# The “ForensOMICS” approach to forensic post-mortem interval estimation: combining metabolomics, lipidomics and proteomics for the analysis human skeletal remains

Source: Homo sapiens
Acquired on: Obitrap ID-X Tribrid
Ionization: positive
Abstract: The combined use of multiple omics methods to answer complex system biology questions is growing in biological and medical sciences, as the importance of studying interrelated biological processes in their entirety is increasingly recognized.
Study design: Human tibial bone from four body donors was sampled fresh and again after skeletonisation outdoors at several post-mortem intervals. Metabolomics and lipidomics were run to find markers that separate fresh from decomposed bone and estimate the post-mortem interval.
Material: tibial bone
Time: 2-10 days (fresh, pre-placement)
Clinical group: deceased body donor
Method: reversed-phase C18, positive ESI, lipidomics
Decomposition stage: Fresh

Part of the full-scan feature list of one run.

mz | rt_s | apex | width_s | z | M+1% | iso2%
736.645 | 601 | 4.5e5 | 11 | - | - | -
622.107 | 601 | 4.4e5 | 7 | - | - | -
927.746 | 601 | 4.1e5 | 7 | - | - | -
770.680 | 601 | 3.8e5 | 7 | - | - | -
822.719 | 601 | 2.4e6 | 9 | 1 | 55 | -
997.807 | 601 | 1.1e6 | 13 | - | - | -
867.706 | 601 | 9.6e5 | 17 | 1 | 64 | -
708.616 | 601 | 8.8e5 | 7 | - | - | -
801.698 | 601 | 8.1e5 | 7 | 1 | 58 | -
900.768 | 601 | 7.6e5 | 11 | - | - | -
858.605 | 601 | 7.2e5 | 4 | - | - | -
709.618 | 601 | 7.2e5 | 5 | 1 | 41 | -
602.445 | 601 | 6.8e5 | 3 | - | - | -
425.368 | 601 | 5.0e5 | 8 | - | - | -
1141.826 | 601 | 3.7e5 | 6 | - | - | -
534.055 | 602 | 4.8e5 | 9 | - | - | -
838.712 | 602 | 4.9e5 | 4 | - | - | -
1001.853 | 604 | 4.2e5 | 7 | - | - | -
638.975 | 604 | 4.4e5 | 5 | - | - | -
726.612 | 604 | 3.9e5 | 5 | - | - | -
937.746 | 606 | 2.8e6 | 15 | 1 | 31 | -
827.714 | 606 | 2.6e6 | 14 | 1 | 65 | -
734.631 | 606 | 1.3e6 | 6 | 1 | 36 | -
972.825 | 606 | 8.5e5 | 18 | 1 | 74 | -
725.609 | 606 | 6.9e5 | 5 | - | - | -
930.666 | 606 | 6.2e5 | 5 | - | - | -
887.611 | 606 | 4.6e5 | 6 | 2 | 82 | -
981.795 | 606 | 1.2e6 | 24 | - | - | -
846.293 | 606 | 8.9e5 | 4 | 1 | 68 | 69
951.707 | 606 | 7.8e5 | 14 | - | - | -
919.810 | 606 | 6.1e5 | 4 | - | - | -
866.099 | 606 | 4.6e5 | 8 | - | - | -
534.054 | 606 | 4.3e5 | 7 | - | - | -
651.649 | 606 | 3.9e5 | 6 | - | - | -
762.660 | 606 | 3.6e5 | 5 | - | - | -
870.759 | 609 | 7.8e5 | 6 | - | - | -
760.646 | 609 | 7.1e5 | 9 | 1 | 65 | -
624.630 | 609 | 9.6e5 | 5 | 1 | 46 | -
662.646 | 609 | 7.1e5 | 10 | - | - | -
843.708 | 610 | 1.2e6 | 11 | 1 | 64 | -
549.063 | 610 | 3.7e5 | 5 | - | - | -
812.699 | 610 | 6.1e5 | 6 | 1 | 56 | -
607.097 | 610 | 4.5e5 | 20 | 3 | 82 | -
497.426 | 610 | 3.7e5 | 12 | - | - | -
893.721 | 611 | 2.5e6 | 13 | 1 | 60 | -
668.657 | 611 | 5.6e5 | 4 | - | - | -
1007.838 | 611 | 4.1e5 | 8 | - | - | -
919.736 | 612 | 2.9e6 | 10 | - | - | -
866.745 | 612 | 1.4e6 | 11 | 1 | 62 | -
965.798 | 612 | 1.2e6 | 12 | - | - | -
843.736 | 612 | 8.4e5 | 4 | - | - | -
584.438 | 612 | 7.6e5 | 15 | 1 | 42 | -
896.775 | 612 | 7.4e5 | 6 | 1 | 85 | -
708.514 | 612 | 6.8e5 | 11 | 1 | 61 | -
683.001 | 612 | 5.1e5 | 28 | - | - | -
817.694 | 612 | 5.0e5 | 11 | - | - | -
880.617 | 612 | 4.9e5 | 3 | - | - | -
970.842 | 612 | 4.6e5 | 8 | 1 | 61 | -
793.066 | 612 | 4.3e5 | 9 | - | - | -
845.744 | 612 | 3.8e5 | 7 | - | - | -
800.563 | 612 | 5.9e5 | 10 | - | - | -
919.782 | 613 | 2.6e6 | 9 | - | - | -
985.827 | 613 | 1.3e6 | 31 | - | - | -
620.634 | 613 | 1.2e6 | 5 | 1 | 48 | -
658.613 | 613 | 8.4e5 | 4 | - | - | -
844.741 | 613 | 6.5e5 | 4 | - | - | -
648.464 | 613 | 5.0e5 | 23 | - | - | -
786.663 | 613 | 4.9e5 | 5 | - | - | -
946.809 | 615 | 2.3e6 | 11 | 1 | 76 | -
858.103 | 615 | 1.4e6 | 8 | - | - | -
980.280 | 615 | 1.1e6 | 4 | 1 | 85 | 72
948.720 | 615 | 1.0e6 | 7 | - | - | -
1168.852 | 615 | 9.3e5 | 8 | - | - | -
992.747 | 615 | 8.9e5 | 11 | - | - | -
850.751 | 615 | 6.6e5 | 14 | - | - | -
924.142 | 615 | 6.3e5 | 10 | - | - | -
728.590 | 615 | 5.0e5 | 30 | - | - | -
510.438 | 615 | 4.6e5 | 8 | - | - | -
961.746 | 615 | 4.3e5 | 9 | - | - | -
946.155 | 615 | 4.2e5 | 10 | - | - | -
735.025 | 615 | 4.0e5 | 4 | - | - | -
837.092 | 615 | 3.7e5 | 13 | - | - | -
984.823 | 615 | 2.2e6 | 14 | - | - | -
920.741 | 615 | 2.1e6 | 10 | - | - | -
964.796 | 615 | 1.3e6 | 13 | - | - | -
884.782 | 615 | 5.5e5 | 12 | - | - | -
926.797 | 618 | 4.0e5 | 21 | - | - | -
982.808 | 618 | 2.7e6 | 25 | - | - | -
917.720 | 618 | 1.0e6 | 11 | 1 | 41 | -
1038.891 | 618 | 6.8e5 | 3 | - | - | -
771.054 | 618 | 6.0e5 | 2 | - | - | -
378.360 | 618 | 4.1e5 | 6 | - | - | -
891.706 | 618 | 8.5e5 | 11 | - | - | -
725.610 | 618 | 5.1e5 | 4 | 1 | 61 | -
568.403 | 618 | 4.1e5 | 6 | 3 | 60 | -
622.106 | 618 | 3.8e5 | 2 | - | - | -
865.691 | 619 | 5.2e5 | 10 | 1 | 47 | -
647.461 | 619 | 1.0e6 | 20 | - | - | -
876.766 | 620 | 1.6e6 | 13 | 1 | 66 | 25
892.709 | 621 | 4.9e5 | 11 | - | - | -
